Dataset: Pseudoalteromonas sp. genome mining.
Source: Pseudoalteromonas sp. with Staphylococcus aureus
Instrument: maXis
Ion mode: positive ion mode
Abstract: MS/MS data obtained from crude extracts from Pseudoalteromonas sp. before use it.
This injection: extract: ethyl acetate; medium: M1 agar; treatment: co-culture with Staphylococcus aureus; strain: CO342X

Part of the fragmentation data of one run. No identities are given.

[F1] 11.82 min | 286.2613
Peak m/z: 268.2613, 269.2466, 225.1556, 95.0840, 270.2452, 168.1002, 256.1221, 228.2321, 222.0564, 109.1017, 137.1335, 123.1081, 225.2189, 119.0816
height: 999, 818, 141, 108, 105, 96, 71, 64, 60, 48, 48, 46, 44, 43

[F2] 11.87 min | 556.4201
Peak m/z: 355.0682, 225.0402, 223.0633, 299.0621, 266.9968, 285.0079, 357.0664, 356.0669, 281.0488, 300.0594, 493.3141, 301.0562, 226.0465, 207.0288
height: 999, 988, 926, 912, 599, 561, 474, 379, 372, 348, 340, 260, 240, 237

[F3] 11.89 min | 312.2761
Peak m/z: 295.2614, 294.2782, 95.0855, 107.0855, 121.0987, 135.1159, 296.2622, 109.0971, 149.1315, 161.0933, 111.1138, 97.1034, 98.0588, 137.1295
height: 999, 896, 384, 287, 275, 256, 225, 172, 156, 123, 116, 90, 78, 77

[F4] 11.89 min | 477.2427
Peak m/z: 474.3470, 475.3511, 327.1971, 257.0752, 475.4209, 136.0564, 432.1978, 140.0667, 139.0853, 359.2149, 434.1909, 462.2394, 131.0480, 202.0903
height: 999, 328, 153, 146, 146, 129, 123, 118, 87, 81, 74, 70, 69, 64

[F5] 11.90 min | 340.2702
Peak m/z: 280.2616, 281.2652
height: 999, 213

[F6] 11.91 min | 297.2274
Peak m/z: 95.0824, 295.2234, 295.2643, 108.0852, 225.0360, 214.1302, 281.0432, 290.9185, 250.1564, 149.0615, 223.1092, 146.0821, 191.1761, 119.0837
height: 999, 988, 871, 753, 647, 620, 556, 545, 540, 502, 497, 481, 481, 475

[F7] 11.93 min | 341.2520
Peak m/z: 280.2622, 281.2634, 137.1354, 110.0638, 153.1307
height: 999, 189, 39, 33, 31

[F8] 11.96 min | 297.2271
Peak m/z: 228.1377, 295.2183, 250.1570, 126.1506, 240.0709, 229.1020, 295.1874, 241.2578, 248.9910, 190.9919, 166.0993, 245.0576, 213.1101, 265.0029
height: 999, 649, 514, 503, 443, 383, 379, 375, 368, 364, 357, 357, 353, 353

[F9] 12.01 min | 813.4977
Peak m/z: 811.5184, 197.0796, 795.5208, 811.0367, 168.1048, 133.0896, 117.0854, 563.3859, 157.1226, 810.5436, 517.2751, 496.3336, 796.5134, 385.2661
height: 999, 663, 359, 346, 316, 313, 297, 279, 266, 254, 230, 218, 210, 208

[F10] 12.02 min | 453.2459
Peak m/z: 301.2199, 323.1990, 217.1970, 235.2046, 145.1003, 193.1926, 283.2096, 280.2652, 135.1142, 111.0800, 199.0374, 147.1147, 324.2051, 139.1066
height: 999, 602, 491, 478, 227, 208, 189, 182, 179, 151, 151, 145, 144, 131

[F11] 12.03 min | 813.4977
Peak m/z: 811.5145, 811.0282, 117.0889, 133.0831, 313.1964, 186.1184, 795.5505, 680.4747, 612.4098, 175.1261, 197.0862, 138.0983, 168.1003, 146.0906
height: 999, 820, 390, 324, 322, 298, 297, 277, 275, 274, 274, 241, 238, 234

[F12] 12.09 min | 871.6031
Peak m/z: 157.1196, 117.0865, 307.2643, 115.0705, 814.5272, 813.5505, 175.1330, 869.7377, 869.5864, 215.1658, 355.0444, 563.3683, 836.5582, 577.5148
height: 999, 257, 205, 158, 143, 140, 128, 123, 116, 115, 115, 115, 114, 110
